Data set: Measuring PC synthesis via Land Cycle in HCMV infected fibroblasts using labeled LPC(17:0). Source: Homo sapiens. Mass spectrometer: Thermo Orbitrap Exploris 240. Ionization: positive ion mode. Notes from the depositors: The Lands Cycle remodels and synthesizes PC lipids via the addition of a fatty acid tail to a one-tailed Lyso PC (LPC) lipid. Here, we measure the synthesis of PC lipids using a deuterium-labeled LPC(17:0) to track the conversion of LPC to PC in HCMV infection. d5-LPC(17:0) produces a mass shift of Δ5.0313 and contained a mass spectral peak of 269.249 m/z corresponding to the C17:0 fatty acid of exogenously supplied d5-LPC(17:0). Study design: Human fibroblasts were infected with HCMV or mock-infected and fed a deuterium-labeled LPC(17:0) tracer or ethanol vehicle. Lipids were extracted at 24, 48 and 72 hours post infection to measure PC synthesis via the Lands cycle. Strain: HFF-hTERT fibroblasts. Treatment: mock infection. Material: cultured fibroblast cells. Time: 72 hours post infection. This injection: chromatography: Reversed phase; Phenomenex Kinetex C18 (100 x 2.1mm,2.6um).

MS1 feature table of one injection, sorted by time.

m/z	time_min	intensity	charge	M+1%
299.2774	2.09	4.3e4	-	-
466.3141	2.10	6.3e4	-	-
484.1153	2.10	6.3e4	-	-
435.0625	2.10	5.5e4	-	-
375.0958	2.11	4.4e5	-	-
304.2999	2.11	7.7e4	1	35
559.4246	2.12	1.3e5	-	-
349.0611	2.13	1.0e5	-	-
343.2955	2.13	4.5e4	-	-
298.2741	2.14	1.7e5	-	-
617.4666	2.14	9.5e4	-	-
544.1728	2.14	6.0e4	-	-
558.4212	2.15	4.0e5	-	-
424.1485	2.15	6.3e4	-	-
608.1345	2.16	5.7e4	-	-
208.2060	2.17	1.2e5	-	-
250.1858	2.20	1.9e5	-	-
906.2591	2.20	4.3e4	-	-
616.4632	2.21	2.7e5	-	-
530.1572	2.21	9.9e4	-	-
336.2510	2.21	7.3e4	-	-
265.1565	2.21	5.5e4	-	-
772.2738	2.21	4.1e4	-	-
296.2584	2.22	7.7e4	-	-
541.3946	2.22	5.0e4	-	-
361.0802	2.27	3.1e5	1	18
468.3320	2.27	4.6e4	-	-
481.1043	2.27	4.0e4	-	-
590.1240	2.28	4.8e4	-	-
650.1817	2.30	4.4e4	-	-
541.0710	2.31	4.6e4	-	-
594.1607	2.34	1.4e5	1	34
307.2479	2.35	2.1e5	1	19
675.5086	2.35	7.3e4	1	21
577.1340	2.36	4.1e4	-	-
373.0981	2.36	4.0e4	-	-
278.8931	2.38	5.9e4	-	-
272.1070	2.38	4.4e4	-	-
340.8636	2.38	4.2e4	-	-
204.8888	2.38	4.0e4	-	-
674.5052	2.39	1.6e5	-	-
599.1162	2.39	5.0e4	-	-
367.2380	2.40	1.1e5	1	29
282.9050	2.40	7.4e4	-	-
696.1328	2.41	4.1e4	-	-
636.1658	2.42	5.5e4	1	48
214.9176	2.44	7.3e4	-	-
211.1693	2.46	6.5e4	-	-
403.1273	2.48	9.6e4	-	-
484.2541	2.55	4.7e4	-	-
732.5470	2.58	6.9e4	1	45
506.1437	2.78	4.3e4	-	-
438.1643	2.81	4.3e4	-	-
386.1613	2.82	4.7e5	-	-
332.3312	2.82	9.4e4	1	31
468.3685	2.84	5.1e4	-	-
387.1650	2.85	1.1e5	-	-
237.1849	2.85	7.2e4	1	20
558.1885	2.85	5.1e4	1	39
389.1116	2.86	1.4e5	1	19
200.2009	2.91	9.1e4	-	-
345.1850	3.02	1.0e5	-	-
350.8925	3.04	6.8e4	-	-
361.2222	3.15	8.6e4	-	-
383.2042	3.15	7.8e4	-	-
399.2508	3.31	7.4e4	-	-
468.3085	3.32	5.0e4	-	-
371.1628	3.52	4.2e4	-	-
231.0351	3.63	5.4e4	-	-
217.0194	3.65	4.9e4	-	-
495.3279	3.93	5.2e4	-	-
298.2741	3.95	1.7e5	1	24
281.2668	3.95	6.8e4	-	-
499.3556	3.95	4.6e4	1	33
399.3947	3.95	4.2e4	-	-
466.1955	3.95	4.0e4	-	-
403.2328	4.05	1.1e5	-	-
280.2635	4.06	3.1e5	-	-
389.1116	4.06	8.0e4	-	-
417.1429	4.07	4.4e4	-	-
494.3242	4.08	1.5e5	-	-
425.2146	4.09	1.0e5	1	26
263.2369	4.09	7.1e4	-	-
320.2560	4.09	6.4e4	-	-
302.3054	4.16	5.3e4	-	-
503.2963	4.26	1.3e5	-	-
544.3398	4.26	1.2e5	-	-
548.2748	4.26	1.0e5	1	40
546.2568	4.26	9.8e4	1	28
520.3399	4.26	7.0e4	-	-
526.3162	4.26	4.0e4	1	49
570.2566	4.27	5.7e4	-	-
385.1786	4.28	4.0e4	-	-
524.2747	4.29	1.8e5	1	34
435.1179	4.30	4.4e5	1	22
527.2963	4.30	8.1e4	-	-
385.2739	4.30	7.9e4	-	-
545.3431	4.30	4.1e4	-	-
502.2929	4.32	4.1e5	-	-
513.3711	4.32	3.4e5	1	30
490.2929	4.32	1.7e5	-	-
361.2739	4.32	1.2e5	-	-
372.1595	4.32	4.7e4	-	-
532.3397	4.32	4.6e4	1	37
537.3712	4.32	4.6e4	-	-
526.2929	4.33	2.6e5	-	-
466.2928	4.33	1.7e5	1	23
488.2748	4.33	8.4e4	-	-
572.2043	4.33	6.4e4	-	-
295.1903	4.33	4.1e4	-	-
325.2737	4.34	5.8e4	-	-
509.3435	4.36	1.6e5	-	-
512.2754	4.36	7.7e4	1	33
313.2737	4.36	6.4e4	-	-
534.2565	4.37	4.0e4	-	-
349.2738	4.38	5.2e4	-	-
229.2355	4.40	1.2e5	-	-
572.3345	4.40	4.7e4	-	-
510.2566	4.41	4.5e4	-	-
337.1563	4.41	4.0e4	-	-
491.2961	4.41	4.0e4	-	-
678.2127	4.41	3.9e4	-	-
609.3011	4.42	3.9e4	-	-
360.3625	4.43	6.7e4	-	-
552.2695	4.43	5.6e4	-	-
646.3797	4.44	2.5e5	1	34
530.2877	4.44	1.3e5	1	36
311.1794	4.45	8.1e4	-	-
651.3351	4.46	1.2e5	-	-
554.2879	4.46	7.7e4	-	-
555.2792	4.46	6.7e4	1	43
673.3173	4.46	4.9e4	-	-
387.2895	4.47	7.0e4	1	19
550.2907	4.49	8.0e4	1	39
518.2877	4.49	4.9e4	1	44
528.3087	4.50	2.0e5	1	29
569.3087	4.50	5.1e4	-	-
502.3527	4.52	8.4e4	-	-
652.3384	4.52	4.6e4	-	-
494.2877	4.53	4.9e4	-	-
285.2423	4.55	7.5e4	-	-
730.4743	4.55	6.4e4	-	-
416.2948	4.55	6.0e4	-	-
536.3348	4.55	5.4e4	-	-
419.2622	4.55	4.9e4	-	-
512.4156	4.55	4.8e4	-	-
501.3711	4.56	1.5e5	-	-
325.2350	4.56	7.7e4	-	-
447.3469	4.57	3.9e4	-	-
608.3921	4.58	6.1e4	-	-
551.3868	4.58	4.0e4	-	-
213.0758	4.59	9.6e4	-	-
538.1628	4.59	4.2e4	-	-
580.3609	4.59	4.0e4	-	-
660.3560	4.59	3.9e4	-	-
365.1935	4.61	3.6e5	1	18
556.3032	4.61	5.0e4	-	-
660.4893	4.61	4.2e4	-	-
269.1383	4.62	2.2e5	1	14
546.3556	4.62	1.2e5	1	37
524.3346	4.62	8.5e4	1	25
616.4630	4.62	6.0e4	-	-
498.3461	4.62	5.6e4	-	-
321.2401	4.62	3.9e4	-	-
505.3119	4.63	7.2e4	-	-
336.3261	4.63	5.0e4	-	-
658.5101	4.63	4.5e4	-	-
343.2115	4.64	4.5e5	1	24
528.3901	4.64	9.4e4	-	-
271.0953	4.64	6.0e4	-	-
468.3892	4.64	4.8e4	-	-
645.2986	4.64	4.0e4	-	-
363.2893	4.65	7.6e4	-	-
502.3743	4.65	5.1e4	-	-
475.2972	4.66	5.8e4	-	-
484.3843	4.66	5.3e4	-	-
480.3085	4.67	4.1e5	1	32
527.3866	4.67	3.4e5	-	-
444.3320	4.67	3.2e5	1	32
504.3086	4.67	2.6e5	-	-
339.2894	4.67	1.8e5	1	27
524.2727	4.67	1.6e5	-	-
358.3680	4.67	1.4e5	1	21
275.2580	4.67	8.4e4	-	-
303.2318	4.67	5.6e4	-	-
402.2852	4.67	4.7e4	-	-
254.2479	4.67	4.4e4	-	-
574.3163	4.67	4.3e4	-	-
702.5363	4.67	3.9e4	-	-
241.0681	4.68	1.3e5	-	-
584.3275	4.68	5.7e4	-	-
430.3163	4.68	5.0e4	-	-
493.4081	4.68	4.9e4	-	-
440.3581	4.68	4.7e4	-	-
527.3194	4.68	4.7e4	-	-
602.3387	4.68	4.6e4	-	-
674.5049	4.68	4.4e4	-	-
906.2594	4.68	4.0e4	-	-
592.2596	4.68	3.9e4	-	-
762.2190	4.69	5.4e4	-	-
524.3615	4.70	1.1e5	-	-
281.2474	4.70	4.0e4	-	-
551.3543	4.71	5.3e4	-	-
623.3168	4.72	9.4e4	-	-
417.1429	4.72	7.2e4	-	-
341.3051	4.72	6.1e4	-	-
448.2693	4.72	5.2e4	-	-
583.3242	4.73	1.3e5	-	-
601.3347	4.73	6.3e4	-	-
367.2841	4.74	5.4e4	-	-
550.2173	4.74	4.5e4	-	-
414.3578	4.75	1.0e5	-	-
552.2675	4.75	4.2e4	-	-
312.3625	4.78	9.3e4	-	-
530.3238	4.79	1.0e5	1	35
541.3091	4.79	7.7e4	-	-
674.3387	4.79	4.5e4	-	-
298.0943	4.80	6.0e4	-	-
419.3157	4.80	5.3e4	-	-
453.2245	4.80	4.5e4	-	-
430.3891	4.82	1.2e5	-	-
555.2797	4.82	1.1e5	-	-
433.2558	4.82	6.3e4	-	-
614.4838	4.82	6.2e4	-	-
552.3059	4.82	5.0e4	-	-
730.4735	4.83	1.2e5	-	-
562.2880	4.83	1.0e5	-	-
530.2854	4.83	7.2e4	-	-
652.4183	4.83	6.9e4	-	-
490.2286	4.83	5.2e4	-	-
350.3265	4.83	4.3e4	-	-
540.3060	4.84	2.7e5	-	-
666.4339	4.84	2.0e5	1	37
662.4393	4.84	2.0e5	1	64
550.3504	4.84	1.8e5	-	-
541.3832	4.84	1.6e5	-	-
651.3350	4.84	1.6e5	-	-
482.4050	4.84	1.3e5	-	-
508.3036	4.84	1.1e5	-	-
634.4075	4.84	1.0e5	-	-
570.4572	4.84	1.0e5	-	-
299.0617	4.84	9.6e4	-	-
622.4080	4.84	9.5e4	-	-
269.2475	4.84	9.4e4	-	-
600.3428	4.84	9.3e4	-	-
502.3526	4.84	7.3e4	-	-
702.4001	4.84	6.5e4	-	-
586.4524	4.84	5.7e4	-	-
499.2173	4.84	4.7e4	-	-
297.0910	4.85	2.1e5	-	-
280.2634	4.85	1.9e5	-	-
613.4236	4.85	1.0e5	-	-
479.3199	4.85	9.6e4	-	-
599.4071	4.85	9.4e4	-	-
312.2898	4.85	7.3e4	-	-
584.4732	4.85	6.4e4	-	-
667.4708	4.85	6.2e4	-	-
263.2370	4.85	5.8e4	-	-
422.2173	4.85	5.5e4	-	-
469.2197	4.85	5.5e4	-	-
438.2978	4.85	5.2e4	-	-
411.2737	4.85	4.9e4	-	-
377.3052	4.86	1.5e5	1	26
427.1728	4.86	6.7e4	-	-
448.0891	4.86	6.6e4	-	-
369.3840	4.86	5.7e4	-	-
410.3478	4.86	5.4e4	-	-
518.3951	4.87	3.9e5	-	-
490.2906	4.87	1.0e5	-	-
237.2213	4.87	9.3e4	-	-
627.4392	4.87	9.2e4	-	-
542.4259	4.87	8.5e4	-	-
511.1104	4.87	7.3e4	-	-
223.0637	4.87	6.3e4	-	-
506.3240	4.87	5.9e4	-	-
605.3563	4.88	4.0e5	1	33
735.3140	4.88	1.2e5	-	-
678.4344	4.88	1.0e5	-	-
667.3268	4.88	6.2e4	-	-
536.3615	4.89	1.5e5	-	-
595.3271	4.89	1.5e5	-	-
355.2821	4.89	1.3e5	-	-
613.1822	4.89	9.0e4	-	-
556.4421	4.89	7.3e4	-	-
400.3786	4.89	5.3e4	-	-
533.0777	4.90	4.7e5	1	25
599.3393	4.90	3.1e5	-	-
622.3464	4.90	1.2e5	-	-
468.3086	4.90	1.2e5	-	-
673.3433	4.90	1.0e5	-	-
526.4312	4.90	1.0e5	-	-
492.1284	4.90	8.7e4	-	-
501.3976	4.90	8.5e4	-	-
498.3997	4.90	8.1e4	-	-
485.2731	4.90	7.4e4	-	-
251.0467	4.90	7.3e4	-	-
559.3512	4.90	6.2e4	-	-
626.2339	4.91	1.1e5	-	-
471.2138	4.91	1.1e5	-	-
762.2199	4.91	8.4e4	-	-
277.1798	4.91	6.0e4	-	-
363.1566	4.91	5.0e4	-	-
650.4391	4.92	3.1e5	1	43
497.3749	4.92	3.0e5	1	46
469.3118	4.92	6.5e4	-	-
344.3159	4.92	6.2e4	-	-
473.3400	4.93	9.9e4	-	-
494.3243	4.93	8.9e4	-	-
531.4080	4.93	6.4e4	-	-
228.2321	4.93	5.7e4	-	-
621.3211	4.94	1.8e5	-	-
668.4490	4.94	1.1e5	-	-
546.3188	4.94	1.0e5	-	-
536.0789	4.94	9.7e4	-	-
700.2534	4.94	9.5e4	-	-
482.3607	4.94	9.3e4	-	-
502.3526	4.94	7.1e4	-	-
553.3422	4.95	8.2e4	-	-
283.2631	4.96	7.3e4	-	-
438.3789	4.96	7.3e4	-	-
419.2433	4.96	4.9e4	-	-
500.3944	4.97	1.4e5	-	-
628.4991	4.97	8.7e4	-	-
636.4236	4.97	8.7e4	-	-
648.4232	4.97	7.0e4	-	-
664.4189	4.97	6.5e4	-	-
464.3134	4.97	4.8e4	-	-
536.3711	4.99	9.5e4	-	-
287.2369	4.99	5.8e4	-	-
288.9219	5.00	1.5e5	-	-
654.4343	5.00	1.3e5	-	-
427.3030	5.00	6.3e4	-	-
541.4021	5.00	5.8e4	-	-
305.2475	5.01	2.1e5	-	-
259.2419	5.03	9.7e4	-	-
397.2920	5.03	4.5e4	-	-
555.3246	5.03	4.4e4	-	-
533.5016	5.04	1.4e5	1	50
395.3634	5.04	9.6e4	-	-
614.4832	5.04	8.1e4	-	-
537.1653	5.04	6.7e4	-	-
340.2160	5.04	4.6e4	-	-
907.2590	5.04	4.4e4	-	-
532.3395	5.05	2.4e5	-	-
676.4548	5.05	1.8e5	-	-
381.2977	5.05	1.1e5	-	-
492.3238	5.05	5.7e4	-	-
655.4372	5.05	5.5e4	-	-
427.3896	5.05	5.4e4	-	-
279.2486	5.06	2.6e5	-	-
475.2973	5.06	9.4e4	-	-
584.4731	5.06	8.9e4	1	45
306.2510	5.06	6.8e4	-	-
542.3216	5.06	5.4e4	-	-
254.2482	5.06	4.2e4	-	-
554.3217	5.07	1.2e5	-	-
540.4468	5.07	1.1e5	-	-
508.3762	5.07	1.0e5	-	-
653.4549	5.07	8.5e4	-	-
685.4810	5.07	6.5e4	-	-
374.3630	5.07	5.1e4	-	-
694.4655	5.08	1.9e5	1	57
677.4584	5.08	9.7e4	-	-
576.3035	5.08	6.3e4	-	-
409.3789	5.09	2.3e5	1	33
637.3052	5.09	1.6e5	-	-
391.3207	5.09	1.2e5	-	-
654.3319	5.09	1.1e5	-	-
496.4206	5.09	1.0e5	-	-
326.3054	5.09	8.8e4	-	-
314.3054	5.09	8.7e4	-	-
533.3429	5.09	7.7e4	-	-
586.4519	5.09	7.2e4	-	-
324.3260	5.09	5.7e4	-	-
738.4255	5.09	5.2e4	-	-
542.5250	5.09	4.6e4	-	-
699.4961	5.09	4.3e4	1	65
268.2635	5.10	1.8e5	-	-
693.4535	5.10	6.6e4	-	-
282.9051	5.10	5.2e4	-	-
717.5077	5.10	5.0e4	-	-
251.1643	5.10	4.1e4	-	-
520.3395	5.11	9.3e4	-	-
336.3262	5.11	7.6e4	-	-
497.2788	5.11	4.9e4	-	-
452.3946	5.12	5.4e4	-	-
447.3466	5.12	5.0e4	-	-
536.4001	5.13	2.4e5	1	23
508.3397	5.13	9.3e4	-	-
539.5511	5.13	9.1e4	-	-
667.4705	5.13	5.8e4	-	-
363.1568	5.13	5.0e4	-	-
669.4862	5.14	2.4e5	1	38
692.4500	5.14	1.3e5	-	-
504.3060	5.14	1.0e5	-	-
354.3365	5.14	7.8e4	-	-
659.4651	5.14	6.1e4	-	-
526.2880	5.14	5.5e4	-	-
279.0933	5.14	4.5e4	-	-
452.3133	5.14	4.3e4	-	-
